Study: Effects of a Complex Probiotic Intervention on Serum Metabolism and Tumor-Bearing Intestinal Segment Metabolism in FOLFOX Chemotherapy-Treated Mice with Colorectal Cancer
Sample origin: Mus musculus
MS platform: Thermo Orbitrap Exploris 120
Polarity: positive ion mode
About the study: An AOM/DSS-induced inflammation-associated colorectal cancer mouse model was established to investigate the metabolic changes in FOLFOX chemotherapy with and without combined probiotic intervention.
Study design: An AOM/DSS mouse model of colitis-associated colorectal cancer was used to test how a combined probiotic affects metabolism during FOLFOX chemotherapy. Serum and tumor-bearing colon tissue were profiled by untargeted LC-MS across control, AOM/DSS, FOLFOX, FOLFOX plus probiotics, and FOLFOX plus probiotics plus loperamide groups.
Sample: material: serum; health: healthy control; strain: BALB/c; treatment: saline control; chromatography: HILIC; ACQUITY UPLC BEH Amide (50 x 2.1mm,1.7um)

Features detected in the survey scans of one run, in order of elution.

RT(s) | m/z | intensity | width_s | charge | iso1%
110 | 181.028 | 1.4e6 | 12 | - | -
110 | 600.399 | 1.4e6 | 4 | 1 | 42
110 | 999.679 | 1.3e6 | 3 | 1 | 67
110 | 504.345 | 1.1e6 | 6 | - | -
110 | 1103.795 | 1.1e6 | 3 | - | -
110 | 115.743 | 7.9e5 | 3 | - | -
110 | 592.434 | 7.0e5 | 3 | - | -
110 | 602.415 | 6.9e5 | 3 | - | -
110 | 817.678 | 6.3e5 | 4 | - | -
110 | 622.338 | 6.0e5 | 3 | - | -
110 | 83.060 | 6.0e5 | 13 | - | -
110 | 987.677 | 5.2e5 | 3 | - | -
110 | 130.159 | 4.6e5 | 10 | - | -
110 | 85.076 | 3.7e5 | 11 | - | -
110 | 90.055 | 3.1e5 | 7 | - | -
111 | 113.301 | 1.2e6 | 3 | - | -
111 | 975.679 | 1.2e6 | 3 | - | -
111 | 1099.765 | 1.1e6 | 4 | 1 | 64
111 | 604.432 | 1.1e6 | 5 | - | -
111 | 158.012 | 9.7e5 | 12 | - | -
111 | 578.393 | 7.4e5 | 4 | - | -
111 | 548.311 | 7.1e5 | 3 | - | -
111 | 618.307 | 6.9e5 | 3 | - | -
111 | 113.076 | 6.7e5 | 3 | - | -
111 | 165.051 | 6.1e5 | 11 | - | -
111 | 1048.663 | 5.6e5 | 4 | - | -
111 | 598.318 | 4.0e5 | 3 | - | -
111 | 274.274 | 3.9e5 | 11 | - | -
111 | 145.076 | 3.5e5 | 6 | - | -
112 | 1037.656 | 2.3e6 | 4 | - | -
112 | 112.964 | 2.1e6 | 3 | - | -
112 | 455.187 | 1.5e6 | 3 | - | -
112 | 228.098 | 1.3e6 | 4 | - | -
112 | 961.659 | 1.2e6 | 3 | 1 | 49
112 | 1053.626 | 1.1e6 | 3 | - | -
112 | 1027.665 | 1.1e6 | 3 | - | -
112 | 985.659 | 9.5e5 | 3 | - | -
112 | 130.086 | 8.6e5 | 4 | - | -
112 | 539.313 | 7.5e5 | 4 | - | -
112 | 140.118 | 4.0e5 | 11 | - | -
112 | 566.417 | 2.9e6 | 4 | 1 | 34
112 | 110.186 | 2.9e6 | 4 | - | -
112 | 1013.653 | 2.4e6 | 3 | 1 | 79
112 | 1021.628 | 2.2e6 | 3 | 1 | 63
112 | 574.384 | 1.7e6 | 4 | - | -
112 | 110.298 | 1.5e6 | 3 | - | -
112 | 521.291 | 1.4e6 | 3 | - | -
112 | 596.372 | 1.1e6 | 3 | - | -
112 | 184.077 | 1.1e6 | 5 | - | -
112 | 509.345 | 1.1e6 | 3 | - | -
112 | 1045.630 | 1.1e6 | 3 | 1 | 54
112 | 598.387 | 1.1e6 | 5 | - | -
112 | 594.485 | 1.1e6 | 3 | - | -
112 | 594.309 | 9.6e5 | 3 | - | -
112 | 124.086 | 9.1e5 | 3 | - | -
112 | 199.001 | 8.7e5 | 11 | - | -
112 | 98.975 | 5.7e5 | 6 | - | -
112 | 110.409 | 4.4e5 | 3 | - | -
112 | 130.065 | 4.2e5 | 4 | - | -
113 | 478.328 | 3.0e6 | 4 | 1 | 47
113 | 118.186 | 2.3e6 | 3 | - | -
113 | 997.625 | 2.3e6 | 3 | 1 | 51
113 | 1119.732 | 1.7e6 | 3 | - | -
113 | 1061.658 | 1.7e6 | 9 | 1 | 88
113 | 745.587 | 1.7e6 | 4 | 1 | 32
113 | 118.298 | 1.4e6 | 6 | - | -
113 | 1050.661 | 1.3e6 | 4 | 2 | 72
113 | 977.658 | 1.2e6 | 3 | - | -
113 | 576.399 | 9.9e5 | 3 | - | -
114 | 1105.720 | 3.2e6 | 3 | 1 | 61
114 | 771.428 | 2.1e6 | 3 | - | -
114 | 592.472 | 2.0e6 | 5 | - | -
114 | 1117.718 | 1.7e6 | 3 | - | -
114 | 1025.654 | 1.7e6 | 3 | - | -
114 | 115.631 | 1.4e6 | 3 | - | -
114 | 120.853 | 1.4e6 | 4 | - | -
114 | 560.370 | 1.4e6 | 3 | - | -
114 | 113.412 | 1.1e6 | 4 | - | -
114 | 120.964 | 8.1e5 | 3 | - | -
114 | 274.183 | 7.4e5 | 3 | - | -
114 | 1078.690 | 7.0e5 | 7 | 1 | 91
114 | 382.259 | 5.8e5 | 3 | - | -
114 | 199.999 | 5.1e5 | 8 | - | -
114 | 1075.764 | 3.2e6 | 5 | 1 | 51
114 | 113.301 | 2.4e6 | 3 | - | -
114 | 480.308 | 2.1e6 | 4 | - | -
114 | 590.384 | 1.6e6 | 3 | - | -
114 | 751.463 | 1.5e6 | 5 | - | -
114 | 136.085 | 8.9e5 | 2 | - | -
114 | 602.394 | 8.4e5 | 3 | - | -
115 | 478.292 | 3.2e6 | 4 | - | -
115 | 717.552 | 3.1e6 | 3 | 1 | 46
115 | 928.590 | 3.1e6 | 3 | - | -
115 | 1059.734 | 3.0e6 | 3 | - | -
115 | 118.746 | 2.8e6 | 3 | - | -
115 | 121.301 | 2.0e6 | 3 | - | -
115 | 930.602 | 1.5e6 | 3 | - | -
115 | 564.439 | 1.4e6 | 3 | - | -
115 | 133.553 | 7.7e5 | 3 | - | -
116 | 116.192 | 2.7e6 | 3 | - | -
116 | 100.622 | 2.2e6 | 3 | - | -
116 | 131.094 | 1.5e6 | 4 | - | -
116 | 706.555 | 1.1e6 | 3 | - | -
116 | 118.410 | 1.0e6 | 4 | - | -
116 | 116.638 | 7.9e5 | 3 | - | -
116 | 1053.687 | 2.5e6 | 3 | 1 | 79
117 | 116.079 | 3.2e6 | 3 | - | -
117 | 502.327 | 2.3e6 | 3 | - | -
117 | 454.291 | 2.2e6 | 3 | - | -
117 | 115.744 | 2.2e6 | 3 | - | -
117 | 130.588 | 8.6e5 | 3 | - | -
118 | 113.413 | 2.1e6 | 2 | - | -
118 | 113.076 | 2.2e6 | 3 | - | -
118 | 124.086 | 2.2e6 | 4 | - | -
118 | 127.031 | 1.8e6 | 4 | - | -
118 | 130.086 | 1.6e6 | 4 | - | -
119 | 104.107 | 2.9e6 | 7 | - | -
119 | 601.516 | 2.7e6 | 3 | - | -
119 | 861.547 | 1.7e6 | 4 | - | -
119 | 1053.626 | 1.3e6 | 3 | - | -
119 | 124.336 | 8.9e5 | 4 | - | -
120 | 110.409 | 3.0e6 | 4 | - | -
120 | 594.307 | 1.5e6 | 4 | - | -
120 | 1029.626 | 1.5e6 | 4 | 1 | 69
120 | 507.325 | 1.4e6 | 3 | - | -
120 | 515.313 | 1.4e6 | 3 | - | -
120 | 124.210 | 1.3e6 | 3 | - | -
120 | 506.324 | 1.2e6 | 3 | - | -
121 | 554.391 | 2.1e6 | 5 | 1 | 44
121 | 440.336 | 8.7e5 | 3 | - | -
122 | 963.637 | 2.9e6 | 3 | - | -
122 | 492.308 | 2.6e6 | 3 | 1 | 21
122 | 995.607 | 1.7e6 | 2 | - | -
122 | 516.305 | 1.5e6 | 3 | - | -
122 | 971.607 | 9.7e5 | 3 | - | -
122 | 460.281 | 7.9e5 | 3 | - | -
122 | 158.012 | 5.4e5 | 3 | - | -
122 | 516.249 | 2.0e6 | 3 | - | -
122 | 138.055 | 1.9e6 | 3 | - | -
122 | 582.320 | 1.5e6 | 3 | - | -
122 | 416.337 | 1.5e6 | 3 | - | -
122 | 490.291 | 1.4e6 | 3 | - | -
122 | 414.322 | 1.3e6 | 3 | - | -
122 | 813.683 | 1.2e6 | 5 | 1 | 51
122 | 704.577 | 9.6e5 | 5 | - | -
122 | 574.316 | 8.6e5 | 3 | 1 | 40
122 | 812.543 | 6.4e5 | 3 | - | -
122 | 377.146 | 5.2e5 | 3 | - | -
122 | 909.545 | 4.4e5 | 6 | 1 | 75
122 | 538.232 | 3.9e5 | 3 | - | -
122 | 186.222 | 3.8e5 | 7 | - | -
122 | 522.257 | 2.6e5 | 3 | - | -
122 | 570.349 | 2.5e5 | 3 | - | -
122 | 840.572 | 2.4e5 | 3 | - | -
122 | 689.558 | 2.2e5 | 3 | - | -
123 | 540.366 | 3.2e6 | 3 | 1 | 32
123 | 758.569 | 2.9e6 | 7 | 1 | 44
123 | 584.371 | 2.5e6 | 3 | 1 | 37
123 | 492.249 | 2.1e6 | 3 | - | -
123 | 786.601 | 1.8e6 | 7 | 1 | 47
123 | 506.264 | 1.3e6 | 3 | - | -
123 | 436.282 | 1.2e6 | 3 | - | -
123 | 782.569 | 9.6e5 | 7 | 1 | 51
123 | 508.411 | 6.7e5 | 3 | - | -
123 | 313.273 | 6.3e5 | 3 | - | -
123 | 170.117 | 5.3e5 | 3 | - | -
123 | 490.327 | 5.2e5 | 3 | - | -
123 | 784.583 | 5.1e5 | 6 | 1 | 45
123 | 122.071 | 4.9e5 | 22 | - | -
123 | 88.076 | 4.5e5 | 34 | - | -
123 | 279.159 | 4.0e5 | 75 | - | -
123 | 86.060 | 3.7e5 | 9 | - | -
123 | 632.314 | 3.6e5 | 3 | - | -
123 | 582.293 | 3.6e5 | 3 | - | -
123 | 527.381 | 3.5e5 | 3 | - | -
123 | 300.216 | 3.4e5 | 3 | - | -
123 | 466.293 | 3.1e5 | 3 | - | -
123 | 128.071 | 3.1e5 | 19 | - | -
123 | 99.055 | 2.9e5 | 28 | - | -
123 | 550.386 | 2.7e5 | 3 | - | -
123 | 788.545 | 2.5e5 | 3 | - | -
123 | 326.196 | 2.4e5 | 3 | - | -
123 | 188.128 | 2.2e5 | 3 | - | -
123 | 834.601 | 2.1e5 | 5 | - | -
123 | 658.510 | 1.5e5 | 12 | - | -
123 | 616.340 | 1.5e5 | 3 | - | -
124 | 466.329 | 1.2e6 | 3 | 1 | 27
124 | 412.306 | 1.1e6 | 3 | - | -
124 | 538.386 | 1.1e6 | 5 | 1 | 29
124 | 760.583 | 9.9e5 | 7 | 1 | 45
124 | 452.277 | 6.8e5 | 3 | - | -
124 | 810.600 | 6.5e5 | 7 | 1 | 54
124 | 479.230 | 6.1e5 | 5 | - | -
124 | 248.168 | 5.7e5 | 3 | - | -
124 | 203.081 | 5.1e5 | 16 | - | -
124 | 498.257 | 4.9e5 | 3 | - | -
124 | 514.230 | 4.7e5 | 3 | - | -
124 | 566.322 | 4.7e5 | 5 | - | -
124 | 925.519 | 4.4e5 | 4 | 1 | 49
124 | 588.365 | 4.1e5 | 3 | - | -
